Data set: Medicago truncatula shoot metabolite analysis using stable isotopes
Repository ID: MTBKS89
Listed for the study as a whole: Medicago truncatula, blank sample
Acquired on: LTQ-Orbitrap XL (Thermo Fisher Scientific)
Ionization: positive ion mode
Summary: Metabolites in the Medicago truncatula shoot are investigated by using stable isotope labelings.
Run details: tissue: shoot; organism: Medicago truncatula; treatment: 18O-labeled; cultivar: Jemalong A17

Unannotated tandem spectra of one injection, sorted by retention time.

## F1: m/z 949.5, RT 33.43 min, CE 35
405.3 70
423.4 55
425.3 373
426.5 52
443.3 186
444.6 124
445.4 424
583.4 137
601.4 283
602.7 253
603.4 633
604.3 64
609.1 104
610.3 60
611.2 106
620.4 87
621.2 295
622.0 213
623.1 491
639.0 65
640.1 72
641.0 86
785.1 76
785.9 57
787.2 136
801.2 669
802.3 617
803.2 999

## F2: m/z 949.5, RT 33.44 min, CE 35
309.1 20
405.5 51
425.3 149
443.3 34
444.6 13
445.4 306
465.1 19
583.5 72
600.8 16
601.5 40
603.2 505
605.3 14
611.0 147
621.1 47
622.5 62
623.2 331
640.7 37
641.3 27
768.9 66
773.0 16
784.5 18
785.2 13
786.4 33
787.2 69
801.2 36
802.6 88
803.3 999
931.0 41

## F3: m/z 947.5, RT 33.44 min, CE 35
558.3 999
621.1 699
668.6 365
901.3 826
903.6 592

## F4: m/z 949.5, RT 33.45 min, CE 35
309.4 202
405.3 371
425.8 186
427.3 130
445.3 332
446.2 282
507.4 153
556.1 223
583.2 291
591.2 135
601.6 244
602.6 537
603.5 755
605.2 139
610.2 188
622.8 256
623.6 477
625.0 583
627.3 294
785.2 162
788.3 211
803.1 257
804.2 999
805.2 250
854.2 240
866.3 133
879.4 315
933.3 313

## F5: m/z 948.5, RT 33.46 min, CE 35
480.8 121
560.7 199
860.1 999

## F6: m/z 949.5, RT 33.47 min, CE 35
425.4 304
426.4 47
443.3 182
444.5 117
445.3 434
582.7 42
583.4 91
601.3 262
602.5 173
603.3 680
604.3 52
609.2 93
610.3 46
611.2 144
621.1 297
622.2 201
623.2 394
639.0 73
640.0 50
641.1 91
767.2 41
785.1 75
786.1 47
787.1 99
800.6 65
801.2 549
802.4 568
803.2 999

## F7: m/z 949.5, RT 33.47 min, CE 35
309.0 16
405.4 26
425.3 181
443.3 30
445.3 319
465.1 21
583.4 81
601.3 55
602.6 71
603.3 485
604.4 12
605.3 15
609.1 18
611.1 150
621.1 30
622.4 113
623.2 323
639.1 13
640.3 16
641.1 68
768.9 53
773.2 15
785.2 19
786.4 17
787.1 114
801.2 30
803.1 999
931.0 45

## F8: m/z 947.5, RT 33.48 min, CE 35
618.9 999
660.5 490

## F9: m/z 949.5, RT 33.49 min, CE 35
385.4 130
405.2 161
425.1 400
426.4 513
444.1 122
445.4 426
446.4 672
603.6 645
604.5 532
605.5 204
610.4 167
623.0 608
623.9 245
624.8 187
659.4 115
699.5 143
723.8 172
788.2 191
788.9 94
802.1 321
803.1 274
804.1 999
805.0 752
829.4 114
866.4 99
906.4 144
932.1 283
933.4 341

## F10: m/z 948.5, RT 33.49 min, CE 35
538.9 999
765.4 528

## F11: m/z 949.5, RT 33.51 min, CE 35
405.3 49
423.4 54
424.8 75
425.5 245
443.3 138
444.6 94
445.4 380
583.5 131
601.4 210
602.5 173
603.3 645
604.4 55
609.3 63
610.2 42
611.2 124
621.1 278
622.2 160
623.1 429
639.1 59
640.3 55
641.2 75
769.2 43
785.1 116
787.1 67
800.6 59
801.3 503
802.3 433
803.2 999

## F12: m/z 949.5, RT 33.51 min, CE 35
309.1 17
405.4 23
423.1 16
425.3 231
443.4 27
444.9 51
445.5 256
464.7 25
583.4 95
601.3 59
603.3 546
605.2 18
610.5 30
611.2 119
621.0 62
622.3 73
623.0 405
640.5 25
641.1 86
769.1 55
773.1 44
785.2 30
786.4 19
787.1 100
801.3 43
802.6 106
803.2 999
930.9 43

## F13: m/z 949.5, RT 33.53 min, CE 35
425.5 114
443.4 136
445.3 313
485.0 82
584.4 341
603.4 666
604.4 451
605.3 190
612.2 307
623.5 604
624.5 289
625.6 140
642.2 87
690.9 132
696.4 85
703.4 108
734.5 139
768.1 92
771.2 129
773.2 79
774.2 152
787.9 203
803.5 462
804.2 999
805.3 662
806.8 128
906.5 126
933.5 186

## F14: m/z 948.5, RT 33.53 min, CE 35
519.5 229
689.3 661
711.7 582
930.7 999

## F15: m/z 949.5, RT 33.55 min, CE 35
405.5 51
423.3 49
424.7 56
425.5 258
443.3 134
444.5 98
445.3 361
583.3 153
600.7 40
601.4 260
602.5 153
603.3 683
604.3 64
609.1 103
610.3 56
611.1 128
621.0 341
622.1 136
623.0 386
639.0 63
641.1 95
768.9 42
784.7 99
785.8 40
787.2 100
801.1 613
802.3 513
803.2 999

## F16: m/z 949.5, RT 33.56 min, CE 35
305.1 10
309.1 16
405.4 26
423.4 10
425.3 191
443.1 25
443.9 13
445.4 303
464.5 16
583.3 70
601.4 59
603.3 546
605.1 11
608.9 22
611.1 124
621.0 43
622.4 93
623.1 364
640.9 79
769.2 37
773.4 22
785.1 34
786.4 13
787.1 77
801.0 19
803.1 999
804.0 13
931.2 29

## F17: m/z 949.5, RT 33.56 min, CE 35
305.0 74
405.4 240
426.7 177
443.3 202
445.4 201
582.9 124
603.0 129
604.2 190
605.2 227
610.2 222
625.3 241
641.4 230
673.8 137
680.2 72
689.3 329
717.4 196
770.8 236
772.5 140
784.5 99
789.3 294
803.3 200
804.1 191
805.2 999
815.6 242
822.1 83
866.4 408
888.6 87
907.3 187

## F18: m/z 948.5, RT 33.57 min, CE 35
508.4 91
575.4 60
681.8 102
683.2 108
785.8 338
786.5 999
789.3 301

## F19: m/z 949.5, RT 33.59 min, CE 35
405.3 53
423.3 43
425.4 304
426.4 41
443.3 167
444.4 87
445.4 436
446.5 43
583.3 140
601.3 259
602.7 309
603.4 499
604.4 50
609.2 55
611.2 104
620.5 62
621.1 217
622.3 251
623.1 358
639.0 75
641.0 86
784.5 41
785.2 85
786.2 69
787.2 86
801.1 641
802.3 554
803.2 999

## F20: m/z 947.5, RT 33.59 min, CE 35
273.4 283
386.7 369
516.4 465
539.3 756
601.3 999
615.3 815
655.4 403
668.2 214
741.0 101
769.7 452
821.3 210
843.9 394
885.0 296
893.5 159
900.6 332

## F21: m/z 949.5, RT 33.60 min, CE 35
426.6 226
445.3 545
446.6 382
584.3 157
593.6 163
602.2 340
603.4 535
604.3 574
605.6 202
626.7 170
635.3 195
641.7 165
702.1 215
752.6 224
764.2 321
785.1 170
787.8 258
803.4 999
804.2 516
853.7 246
866.0 185
889.2 153
906.3 482
914.5 224
918.3 403
926.8 258
932.2 269
932.9 367

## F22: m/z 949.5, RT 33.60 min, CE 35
425.4 806
445.6 932
446.4 194
447.4 193
566.4 193
583.6 166
602.7 999
603.6 599
611.2 338
612.4 633
622.8 374
624.5 466
632.3 204
642.1 254
672.6 179
765.8 167
788.0 172
788.8 296
789.5 496
802.7 374
803.6 638
805.3 320
866.3 438
905.6 227
907.4 181
913.4 411
931.6 173
932.7 675

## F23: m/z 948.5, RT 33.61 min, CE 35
284.1 149
343.3 280
406.5 685
507.1 271
522.7 467
603.4 310
605.4 170
609.0 623
649.5 152
670.3 999
671.7 207
681.8 788
755.6 248
786.5 778
802.2 352
861.9 599
904.6 518
910.4 288
930.3 990

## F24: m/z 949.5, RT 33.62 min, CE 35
405.4 49
423.4 56
425.4 253
443.3 122
444.5 106
445.3 360
583.5 117
601.3 217
602.6 187
603.3 613
604.5 65
609.1 73
610.4 56
611.2 115
620.4 66
621.1 208
621.9 117
623.0 456
639.3 37
640.2 40
641.1 83
769.1 45
785.1 68
787.0 88
800.6 48
801.2 420
802.3 516
803.2 999

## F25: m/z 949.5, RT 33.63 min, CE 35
309.3 333
406.4 219
443.5 154
533.7 155
556.1 247
576.6 159
580.4 209
602.4 240
603.2 694
604.1 793
625.0 393
642.2 182
672.2 190
685.2 343
686.4 908
772.9 292
774.2 183
803.5 283
804.3 505
819.3 366
835.5 164
865.6 489
901.8 539
912.3 687
916.4 573
929.5 445
931.5 999
932.5 185

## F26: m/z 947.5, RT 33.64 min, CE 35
373.4 172
425.6 135
430.4 100
443.4 148
575.7 118
583.4 150
594.3 87
601.2 440
601.8 121
603.2 126
620.7 141
647.4 92
662.7 122
668.4 116
735.0 92
765.8 94
771.1 130
783.3 148
785.6 150
801.1 999
805.4 134
815.6 103
825.1 156
833.9 225
899.0 99
911.0 167
915.6 91
929.4 250

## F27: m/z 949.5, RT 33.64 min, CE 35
305.3 186
355.3 254
406.5 189
446.4 294
465.2 297
585.4 225
603.5 999
618.0 321
623.1 203
624.2 238
703.5 210
736.3 244
752.4 177
758.6 234
760.1 656
774.6 202
803.0 505
804.6 649
805.6 902
855.2 198
861.3 170
866.0 349
896.7 310
901.7 238
905.5 377
916.0 172
918.8 197
932.5 256

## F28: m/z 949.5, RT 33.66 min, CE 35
424.5 51
425.4 254
443.4 121
444.4 71
445.3 399
583.3 124
601.3 277
602.3 159
603.3 651
604.3 66
609.1 76
610.2 49
611.1 90
620.5 81
621.1 224
622.3 240
623.1 328
639.0 55
640.2 78
641.1 62
767.0 48
785.1 102
786.2 71
787.2 92
800.4 59
801.1 517
802.3 520
803.2 999

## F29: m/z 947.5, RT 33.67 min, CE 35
425.4 570
441.5 306
445.6 281
534.3 178
563.3 227
580.6 182
583.4 433
601.3 848
602.9 384
616.3 395
634.9 241
638.8 351
682.7 278
771.0 238
801.5 275
813.8 257
823.7 196
838.9 319
858.8 422
861.9 999
862.6 391
872.5 192
874.2 288
899.2 273
901.5 324
903.5 548
907.2 166
929.7 489

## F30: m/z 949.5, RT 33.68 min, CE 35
373.1 231
398.2 127
425.6 183
426.3 482
431.6 107
446.0 334
446.6 171
584.0 488
601.4 298
604.4 361
622.3 171
623.7 304
657.5 520
668.8 196
679.4 166
681.6 127
774.3 338
777.8 114
786.6 294
788.6 179
803.2 467
804.1 999
887.3 446
889.6 387
905.6 320
913.7 282
918.9 540
932.1 347

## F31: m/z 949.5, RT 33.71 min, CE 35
277.4 276
425.3 264
445.5 722
449.3 221
463.5 221
552.3 272
585.4 167
603.3 574
623.0 695
625.7 183
643.7 170
687.7 542
695.5 155
760.2 228
762.3 358
772.5 391
773.4 488
783.5 249
787.7 278
803.3 999
842.2 496
848.5 390
864.2 272
886.5 355
904.5 276
913.4 333
915.8 235
931.1 897

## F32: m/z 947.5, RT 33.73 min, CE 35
376.5 264
399.5 305
425.4 245
445.4 527
462.9 245
559.1 265
566.4 640
599.6 289
601.2 999
605.7 238
613.0 240
621.1 709
628.4 328
668.5 324
693.6 207
775.2 216
787.2 250
795.6 281
801.1 915
808.9 217
824.5 205
840.3 730
862.4 879
881.8 201
902.1 392
903.4 211
927.1 313
929.2 510

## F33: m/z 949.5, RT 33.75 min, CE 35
445.3 693
507.5 201
519.2 352
575.8 208
583.4 563
603.3 367
611.3 253
613.1 544
623.3 307
636.9 202
641.1 260
671.6 579
681.3 400
700.5 271
758.7 243
761.3 349
783.9 260
786.3 371
787.4 379
802.9 990
815.9 236
848.3 332
851.9 337
901.4 259
905.5 263
911.3 205
930.9 885
933.0 999

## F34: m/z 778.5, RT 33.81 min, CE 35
313.8 270
416.5 268
463.1 422
490.8 378
500.5 771
518.4 999
534.6 530
545.3 218
565.3 215
580.3 225
583.2 365
601.2 436
646.2 213
647.6 240
648.7 358
655.6 388
693.2 431
715.6 639
728.3 471
732.2 693
733.3 345
734.6 864
735.2 349
735.9 528
742.3 261
749.4 214
758.5 253
760.4 362

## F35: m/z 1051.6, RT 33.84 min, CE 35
447.5 651
494.5 52
565.3 999
627.7 458
757.5 319
760.2 335
849.8 203
859.6 748
870.8 327
876.7 436
886.3 524
970.3 251
971.3 184
987.5 836
988.9 463
993.4 183
994.2 412
1003.1 420
1005.2 169
1007.4 417
1014.2 39
1027.6 110
1031.6 294
1033.7 74

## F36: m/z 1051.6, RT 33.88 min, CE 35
447.1 123
509.3 42
549.2 172
550.9 123
561.6 46
565.2 191
627.0 110
686.1 158
695.8 146
698.4 152
739.8 277
835.3 201
889.8 361
897.7 248
963.3 202
966.5 999
969.4 298
988.1 155
1005.3 346
1007.5 70
1031.6 175
1033.6 232

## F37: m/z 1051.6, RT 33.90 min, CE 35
593.2 572
640.0 528
728.5 165
773.5 274
795.4 101
819.8 425
870.8 488
889.1 538
899.5 287
980.9 462
989.6 92
1004.6 282
1007.4 999
1008.1 122
1013.4 586
1014.6 137
1031.3 585

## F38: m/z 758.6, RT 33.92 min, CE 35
282.2 54
295.3 92
389.3 51
451.6 56
478.4 122
479.6 131
481.3 55
494.5 49
496.4 322
497.4 67
499.4 65
502.8 379
511.6 47
546.6 57
609.9 47
617.4 203
626.2 51
627.7 151
639.6 52
673.0 44
696.5 78
713.1 294
715.4 999
716.3 181
723.5 84
730.6 45
740.5 85
741.4 117

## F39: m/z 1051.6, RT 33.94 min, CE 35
333.3 118
413.2 78
425.0 64
480.9 218
503.3 71
549.1 95
583.2 152
644.4 67
700.3 38
723.5 158
725.4 127
728.4 57
759.4 140
825.4 430
904.6 137
958.5 51
965.4 122
966.4 635
975.4 68
1005.6 55
1007.7 999
1032.6 51
1033.7 71

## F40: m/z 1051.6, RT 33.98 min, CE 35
405.4 190
423.3 167
424.8 134
425.4 743
426.5 110
515.5 156
581.5 142
582.7 165
583.4 661
584.4 110
589.1 66
600.5 66
601.3 225
603.1 140
621.1 81
671.2 81
673.3 161
711.0 82
722.1 77
722.9 233
724.0 174
725.0 247
765.1 63
767.1 89
902.6 134
903.2 892
904.3 743
905.2 999

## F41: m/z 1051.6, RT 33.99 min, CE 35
417.4 222
549.3 157
580.2 59
593.1 141
594.2 361
611.2 85
713.3 54
728.8 252
768.3 72
840.1 311
895.7 158
933.4 196
941.5 306
966.3 37
971.3 50
976.8 258
994.3 173
1006.4 911
1007.7 341
1008.6 999
1024.3 331
1031.8 416
1035.3 274

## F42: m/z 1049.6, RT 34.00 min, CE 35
315.4 232
410.3 82
419.2 314
509.2 237
593.5 305
701.7 150
707.7 201
806.2 156
813.3 301
818.1 172
834.3 428
887.1 344
901.4 124
903.3 198
911.1 190
932.0 184
949.6 249
961.6 267
964.4 999
967.7 448
986.8 696
1003.4 431
1005.3 81
1013.6 97
1031.6 367
1035.7 151
1049.6 232

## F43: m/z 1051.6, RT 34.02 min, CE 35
405.4 165
423.3 156
425.3 788
426.4 101
445.3 69
513.3 56
515.3 127
581.3 172
582.9 320
583.5 652
584.4 113
591.2 56
601.2 217
603.3 105
620.8 71
671.3 84
673.4 205
711.1 104
713.0 76
722.9 258
723.9 83
725.0 230
740.8 102
767.0 113
902.4 109
903.1 941
904.3 702
905.2 999

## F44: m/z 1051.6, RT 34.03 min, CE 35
415.4 140
445.5 259
507.4 118
550.4 477
567.4 127
579.5 478
583.4 177
594.4 136
700.6 129
709.1 95
725.5 497
740.7 137
881.9 182
889.5 98
964.5 525
967.0 195
970.9 999
972.7 91
984.6 132
989.9 592
992.7 131
1005.9 353
1007.7 433
1016.5 481
1033.8 136
1034.5 445

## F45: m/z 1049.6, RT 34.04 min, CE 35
483.4 310
529.5 220
600.4 183
647.2 81
650.6 446
668.6 377
755.2 221
884.2 123
887.0 231
887.8 275
964.8 835
966.7 111
969.3 800
987.3 196
1003.3 999
1005.2 757
1006.0 165

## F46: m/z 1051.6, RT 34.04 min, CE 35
364.6 82
396.5 248
419.2 108
425.5 450
487.4 149
489.0 127
549.1 122
583.6 81
594.4 158
643.4 276
679.2 198
695.7 145
711.3 182
722.9 141
839.2 108
861.1 221
901.5 198
912.9 131
923.4 82
951.5 999
968.7 478
976.3 328
977.6 644
1001.2 226
1007.7 355
1009.6 656
1018.0 306
1033.6 210

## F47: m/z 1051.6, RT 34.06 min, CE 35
405.3 124
423.3 119
424.7 113
425.4 550
426.5 80
515.4 88
581.3 134
582.7 117
583.4 693
584.4 60
601.4 227
603.2 124
621.0 94
671.3 76
672.8 118
673.5 150
711.1 61
713.0 62
722.2 84
723.1 187
724.0 95
724.9 240
766.8 62
886.9 51
902.3 108
903.1 725
904.2 476
905.1 999

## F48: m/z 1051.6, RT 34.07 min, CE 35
379.2 176
381.6 121
415.6 56
426.5 272
489.3 282
508.6 65
570.9 136
584.2 100
587.5 222
593.3 467
640.7 83
660.4 75
820.7 229
825.0 58
829.6 255
838.5 29
906.6 120
922.3 49
948.6 162
949.5 170
986.6 112
989.4 168
1007.4 48
1008.9 999
1019.8 100
1021.6 372
1033.8 68
1034.8 209

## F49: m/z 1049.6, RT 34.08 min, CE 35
493.3 272
670.3 82
703.3 134
725.7 224
775.6 336
862.1 268
919.1 273
945.6 659
964.7 94
976.9 192
1003.6 999

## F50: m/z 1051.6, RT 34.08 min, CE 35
369.5 162
415.3 123
475.2 150
487.5 99
507.3 109
508.3 133
575.1 109
593.2 177
634.8 104
653.6 202
711.3 190
787.6 130
806.6 175
822.0 412
847.8 175
848.9 408
882.0 107
908.6 123
924.2 299
931.5 253
939.2 132
940.9 169
951.6 526
977.8 352
1007.0 119
1009.6 999
1034.5 223
1035.3 199

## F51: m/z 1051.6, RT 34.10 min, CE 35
391.3 254
415.4 120
493.3 193
507.6 803
522.2 131
599.3 298
688.4 101
724.1 179
775.8 212
831.5 238
888.6 71
901.5 193
947.9 396
949.0 302
966.0 999
970.4 337
975.4 697
1001.6 599
1007.2 614
1033.7 261
